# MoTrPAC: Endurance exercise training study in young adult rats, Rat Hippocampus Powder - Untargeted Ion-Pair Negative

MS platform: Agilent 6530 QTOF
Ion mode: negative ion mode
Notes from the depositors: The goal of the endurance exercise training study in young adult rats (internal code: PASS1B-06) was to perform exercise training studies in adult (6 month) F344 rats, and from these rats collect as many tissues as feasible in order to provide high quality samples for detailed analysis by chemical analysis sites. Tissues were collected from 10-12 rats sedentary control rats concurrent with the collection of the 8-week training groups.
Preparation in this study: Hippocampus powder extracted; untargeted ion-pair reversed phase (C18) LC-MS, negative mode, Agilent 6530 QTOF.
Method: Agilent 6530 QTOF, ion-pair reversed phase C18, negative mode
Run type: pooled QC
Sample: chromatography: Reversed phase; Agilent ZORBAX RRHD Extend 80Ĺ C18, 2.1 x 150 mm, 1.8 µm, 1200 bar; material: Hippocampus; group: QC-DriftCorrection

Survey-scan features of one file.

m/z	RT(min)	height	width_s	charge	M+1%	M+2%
827.046	9.77	1.0e3	10	-	-	-
764.052	9.78	3.0e3	4	-	-	-
539.984	9.78	2.0e3	5	-	-	-
862.017	9.80	4.8e3	6	1	37	25
507.141	9.80	4.8e3	7	1	28	-
605.108	9.80	4.3e3	6	1	30	14
777.413	9.80	3.6e3	7	1	38	-
1057.950	9.80	2.8e3	4	-	-	-
1079.934	9.80	1.7e3	4	-	-	-
1177.900	9.80	1.6e3	4	-	-	-
1001.983	9.81	3.0e3	4	-	-	-
1068.119	9.81	1.6e3	4	-	-	-
306.077	9.81	1.1e3	10	-	-	-
1023.962	9.81	1.1e3	6	-	-	-
1017.964	9.81	1.1e3	12	-	-	-
369.275	9.81	1.0e3	8	-	-	-
709.114	9.81	9.7e2	6	-	-	-
780.388	9.83	2.4e3	7	1	42	-
806.047	9.83	2.0e3	4	-	-	-
1107.142	9.83	1.9e3	5	-	-	-
1180.031	9.83	1.8e3	6	-	-	-
905.023	9.83	1.0e3	5	-	-	-
696.143	9.85	2.1e3	13	1	32	-
1102.079	9.85	1.7e3	6	-	-	-
1147.043	9.85	1.3e3	8	1	41	-
918.882	9.85	1.3e3	4	-	-	-
1045.137	9.85	1.2e3	6	-	-	-
798.935	9.86	4.6e3	5	-	-	-
1048.079	9.86	2.7e3	4	-	-	-
1169.095	9.86	2.0e3	5	-	-	-
1104.047	9.86	2.0e3	4	-	-	-
820.917	9.86	1.8e3	6	-	-	-
1189.113	9.86	1.5e3	5	-	-	-
1042.057	9.86	1.1e3	5	1	41	-
1010.137	9.86	1.0e3	4	-	-	-
885.968	9.88	4.2e3	5	-	-	-
720.011	9.88	3.0e3	6	1	27	-
782.015	9.88	2.2e3	8	1	24	-
436.956	9.88	2.2e3	7	-	-	-
863.986	9.88	1.8e3	5	-	-	-
907.950	9.88	1.8e3	6	-	-	-
1046.984	9.88	1.8e3	6	-	-	-
545.972	9.88	1.6e3	9	-	-	-
641.205	9.88	1.6e3	9	-	-	-
974.500	9.88	1.3e3	9	-	-	-
1169.020	9.88	1.1e3	6	-	-	-
1084.926	9.88	1.0e3	8	-	-	-
1062.944	9.90	3.7e3	7	1	29	-
685.005	9.90	3.6e3	7	-	-	-
722.949	9.90	2.5e3	8	-	-	-
345.009	9.90	2.1e3	7	-	-	-
912.076	9.90	1.9e3	6	1	40	-
803.970	9.90	1.9e3	10	1	38	-
869.048	9.90	1.6e3	10	-	-	-
973.001	9.90	1.3e3	8	-	-	-
542.073	9.90	1.3e3	6	-	-	-
781.037	9.91	3.1e3	10	-	-	-
737.417	9.91	2.0e3	8	1	48	-
740.393	9.91	1.9e3	7	1	50	-
1143.972	9.91	1.9e3	7	1	53	-
807.044	9.91	1.9e3	8	-	-	-
1112.032	9.91	1.8e3	7	-	-	-
1134.016	9.91	1.8e3	8	-	-	-
905.962	9.91	1.4e3	7	-	-	-
706.986	9.91	1.1e3	7	-	-	-
999.228	9.91	1.0e3	7	-	-	-
999.110	9.93	4.1e3	6	1	41	-
708.996	9.93	4.0e3	6	1	28	-
1136.026	9.93	2.3e3	6	1	22	-
730.975	9.93	1.7e3	6	-	-	-
826.038	9.93	1.7e3	4	-	-	-
1171.963	9.93	1.5e3	8	-	-	-
441.043	9.93	1.4e3	10	-	-	-
1171.511	9.93	1.0e3	7	-	-	-
693.001	9.95	4.3e3	6	-	-	-
369.000	9.95	2.8e3	5	-	-	-
1158.006	9.95	2.6e3	6	1	38	-
818.010	9.95	2.3e3	7	-	-	-
868.070	9.95	2.0e3	8	-	-	-
1070.975	9.95	1.7e3	6	-	-	-
681.072	9.95	1.7e3	9	-	-	-
773.083	9.95	1.2e3	14	-	-	-
831.962	9.95	1.1e3	10	-	-	-
893.895	9.95	1.0e3	4	-	-	-
1109.985	9.96	4.1e3	5	-	-	-
1088.004	9.96	3.6e3	6	-	-	-
824.413	9.96	2.3e3	8	1	49	-
1120.028	9.96	2.3e3	6	1	45	-
1022.953	9.96	2.0e3	4	-	-	-
682.955	9.96	1.7e3	6	-	-	-
890.898	9.96	1.5e3	6	-	-	-
1179.984	9.96	1.0e3	7	-	-	-
978.932	9.96	9.9e2	5	-	-	-
897.015	9.98	4.3e3	9	1	33	-
1175.036	9.98	2.9e3	6	1	45	-
1197.018	9.98	2.8e3	6	1	34	-
1142.008	9.98	2.2e3	5	1	41	-
530.006	9.98	1.9e3	10	-	-	-
1131.969	9.98	1.7e3	5	-	-	-
697.181	9.98	1.4e3	5	-	-	-
